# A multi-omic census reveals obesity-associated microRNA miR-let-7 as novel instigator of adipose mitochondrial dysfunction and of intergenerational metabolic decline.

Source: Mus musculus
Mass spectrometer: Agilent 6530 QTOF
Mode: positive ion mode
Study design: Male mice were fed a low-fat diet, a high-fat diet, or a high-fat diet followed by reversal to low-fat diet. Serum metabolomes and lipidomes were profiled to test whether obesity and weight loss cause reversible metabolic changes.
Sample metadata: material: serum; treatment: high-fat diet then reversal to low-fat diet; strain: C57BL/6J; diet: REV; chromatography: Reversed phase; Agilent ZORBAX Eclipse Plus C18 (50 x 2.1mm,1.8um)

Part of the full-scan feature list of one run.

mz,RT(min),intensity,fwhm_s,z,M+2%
263.077,3.21,1.3e3,6,-,-
959.968,3.21,1.1e3,15,-,-
184.984,3.21,9.9e2,10,-,-
694.137,3.21,7.7e2,8,-,-
61.008,3.22,2.4e3,46,-,-
194.118,3.22,1.2e3,11,-,-
140.963,3.22,7.9e2,2,-,-
172.957,3.22,1.5e3,23,-,-
183.987,3.22,1.0e3,9,-,-
127.037,3.22,7.1e2,2,-,-
180.991,3.24,9.8e2,6,-,-
149.983,3.24,6.9e2,3,-,-
82.023,3.25,6.8e2,5,-,-
98.984,3.25,1.4e3,18,-,-
140.959,3.25,8.9e2,3,-,-
131.930,3.25,8.5e2,14,-,-
128.069,3.26,9.6e2,27,-,-
81.521,3.26,3.2e3,73,-,-
97.969,3.26,3.1e3,82,-,-
186.077,3.26,8.7e2,7,-,-
197.998,3.26,8.0e2,13,-,-
200.997,3.26,6.7e2,3,-,-
340.160,3.27,1.0e3,8,-,-
655.169,3.28,1.1e3,4,-,-
122.964,3.29,1.7e3,54,-,-
160.074,3.29,1.1e3,13,-,-
248.132,3.29,1.8e3,4,-,-
167.013,3.29,1.6e3,34,-,-
156.041,3.30,1.6e3,4,-,-
170.084,3.30,8.3e2,2,-,-
144.064,3.31,3.5e3,4,-,-
145.048,3.31,1.6e3,13,-,-
340.155,3.31,8.7e2,4,-,-
69.034,3.31,7.8e2,4,-,-
126.054,3.31,7.6e2,4,-,-
223.992,3.31,1.4e3,10,-,-
183.987,3.31,1.1e3,12,-,-
193.932,3.31,7.5e2,9,-,-
103.039,3.32,1.3e3,7,-,-
203.053,3.32,9.9e2,10,-,-
959.959,3.32,9.6e2,10,-,-
61.038,3.32,8.4e2,16,-,-
138.965,3.32,7.9e2,7,-,-
116.976,3.33,1.7e3,26,-,-
154.968,3.33,1.4e3,39,-,-
117.054,3.33,7.0e2,4,-,-
142.959,3.34,1.3e3,7,-,-
213.085,3.34,7.7e2,3,-,-
149.985,3.34,6.9e2,4,-,-
245.149,3.35,1.6e3,16,-,-
90.507,3.35,9.5e2,6,-,-
177.101,3.35,8.4e2,2,-,-
108.960,3.35,7.0e2,4,-,-
184.987,3.35,9.3e2,5,-,-
199.988,3.35,8.2e2,8,-,-
298.115,3.36,1.5e3,3,-,-
195.995,3.36,1.1e3,7,-,-
320.096,3.36,3.1e3,3,-,-
124.087,3.36,1.1e3,9,-,-
336.072,3.37,2.3e3,2,-,-
81.938,3.37,1.6e3,12,-,-
142.054,3.37,7.7e2,3,-,-
433.155,3.37,6.8e2,3,-,-
192.065,3.37,1.6e3,3,-,-
339.151,3.37,8.7e2,3,-,-
186.075,3.37,7.2e2,4,-,-
371.192,3.38,1.4e3,5,2,-
147.076,3.38,7.4e2,5,-,-
224.128,3.38,1.3e3,22,-,-
127.037,3.38,9.3e2,6,-,-
146.073,3.39,1.1e3,5,-,-
173.077,3.39,9.9e2,19,-,-
91.505,3.39,8.5e2,4,-,-
263.074,3.39,8.3e2,3,-,-
123.057,3.40,9.1e2,3,-,-
156.043,3.40,2.4e3,21,-,-
142.962,3.40,1.3e3,8,-,-
131.931,3.40,9.6e2,6,-,-
167.012,3.41,1.5e3,6,-,-
146.078,3.41,1.4e3,5,-,-
152.021,3.41,9.4e2,3,-,-
280.103,3.41,2.0e3,3,-,-
152.024,3.41,8.5e2,15,-,-
140.968,3.41,6.8e2,2,-,-
367.150,3.42,3.0e3,3,1,-
160.102,3.43,8.1e2,4,-,-
139.048,3.43,7.7e2,4,-,-
149.988,3.43,7.2e2,3,-,-
139.964,3.43,1.4e3,22,-,-
143.995,3.43,7.5e2,8,-,-
175.101,3.43,7.1e2,4,-,-
101.079,3.44,1.7e3,11,-,-
130.967,3.44,8.1e2,4,-,-
86.096,3.44,7.8e2,4,-,-
130.044,3.45,9.9e2,8,-,-
100.156,3.45,9.8e2,22,-,-
181.986,3.45,9.2e2,11,-,-
151.093,3.45,6.9e2,5,-,-
90.510,3.45,1.2e3,3,-,-
234.104,3.45,6.9e2,4,-,-
159.968,3.46,1.3e3,18,-,-
505.224,3.47,3.5e3,3,1,-
194.118,3.47,2.8e3,9,1,-
136.051,3.47,2.2e3,18,-,-
145.049,3.47,1.5e3,8,-,-
195.996,3.47,9.2e2,5,-,-
392.167,3.47,1.0e3,2,-,-
309.143,3.47,7.4e2,4,-,-
68.994,3.48,9.6e2,10,-,-
151.038,3.48,9.0e2,3,-,-
378.132,3.49,2.6e3,2,1,-
247.114,3.49,1.0e3,3,-,-
266.011,3.49,3.4e3,3,-,-
148.076,3.49,1.2e3,2,-,-
685.281,3.49,1.0e3,2,1,-
108.050,3.49,9.4e2,2,-,-
795.433,3.49,9.1e2,1,-,-
254.057,3.49,7.4e2,4,-,-
188.068,3.50,3.6e3,3,-,-
550.163,3.50,2.4e3,2,1,-
534.191,3.50,2.2e3,2,1,-
210.050,3.50,2.1e3,5,-,-
369.112,3.50,1.6e3,2,-,-
247.108,3.50,1.5e3,2,-,-
594.125,3.50,1.1e3,3,-,-
398.223,3.50,1.1e3,3,-,-
520.207,3.50,1.0e3,1,-,-
119.077,3.50,9.7e2,3,-,-
407.065,3.50,9.2e2,4,-,-
791.147,3.50,7.3e2,3,-,-
385.085,3.51,2.4e3,3,1,-
572.144,3.51,1.7e3,3,-,-
250.040,3.51,1.5e3,3,-,-
190.105,3.51,9.5e2,3,-,-
79.055,3.51,1.2e3,3,-,-
204.039,3.51,8.7e2,1,-,-
321.060,3.52,8.6e2,3,-,-
257.972,3.52,7.7e2,2,-,-
116.978,3.53,1.0e3,2,-,-
184.986,3.53,8.9e2,2,-,-
159.002,3.54,1.1e3,5,-,-
195.125,3.54,9.7e2,3,-,-
183.991,3.54,7.9e2,2,-,-
250.094,3.55,1.8e3,2,-,-
156.040,3.55,1.3e3,4,-,-
224.127,3.55,1.1e3,3,-,-
142.963,3.55,1.0e3,3,-,-
305.086,3.56,1.3e3,3,-,-
159.970,3.56,9.8e2,3,-,-
177.102,3.56,9.4e2,2,-,-
263.074,3.56,9.2e2,8,-,-
151.034,3.56,9.1e2,3,-,-
195.120,3.56,8.5e2,4,-,-
123.059,3.56,7.6e2,3,-,-
144.062,3.56,7.5e2,6,-,-
417.703,3.58,3.3e3,2,2,-
487.735,3.58,2.5e3,2,2,-
866.332,3.58,1.9e3,2,-,-
433.168,3.58,1.7e3,2,-,-
856.377,3.58,1.4e3,2,-,-
555.279,3.58,1.3e3,2,-,-
850.360,3.58,1.3e3,2,1,-
284.129,3.58,1.2e3,2,-,-
537.265,3.58,9.1e2,2,-,-
419.314,3.58,9.0e2,26,-,-
888.319,3.58,7.4e2,2,-,-
168.066,3.58,3.1e3,2,-,-
373.034,3.58,3.0e3,2,-,-
425.685,3.58,3.0e3,2,2,-
243.098,3.58,2.8e3,2,-,-
418.693,3.58,2.7e3,2,2,-
343.086,3.58,1.9e3,2,-,-
487.740,3.58,1.6e3,2,2,-
398.702,3.58,1.1e3,1,-,-
265.078,3.59,3.9e3,2,-,-
117.055,3.59,2.1e3,2,-,-
128.067,3.59,1.8e3,2,-,-
241.030,3.59,1.2e3,3,-,-
71.051,3.59,1.2e3,3,-,-
197.038,3.59,1.1e3,2,-,-
161.540,3.59,1.0e3,3,-,-
342.206,3.59,9.6e2,4,-,-
362.187,3.59,8.5e2,2,-,-
81.034,3.59,8.1e2,2,-,-
265.081,3.59,3.1e3,3,-,-
432.136,3.59,1.4e3,2,-,-
223.990,3.59,1.4e3,7,-,-
99.044,3.59,1.2e3,3,-,-
393.137,3.59,1.2e3,2,-,-
151.038,3.59,1.1e3,2,-,-
201.609,3.59,9.7e2,2,-,-
267.098,3.60,1.4e3,3,-,-
149.990,3.60,7.9e2,3,-,-
371.158,3.60,7.3e2,1,-,-
237.087,3.61,2.1e3,2,-,-
370.160,3.61,1.3e3,2,-,-
310.129,3.61,1.2e3,4,-,-
263.078,3.61,1.1e3,5,-,-
130.044,3.61,1.0e3,7,-,-
378.137,3.61,8.4e2,3,-,-
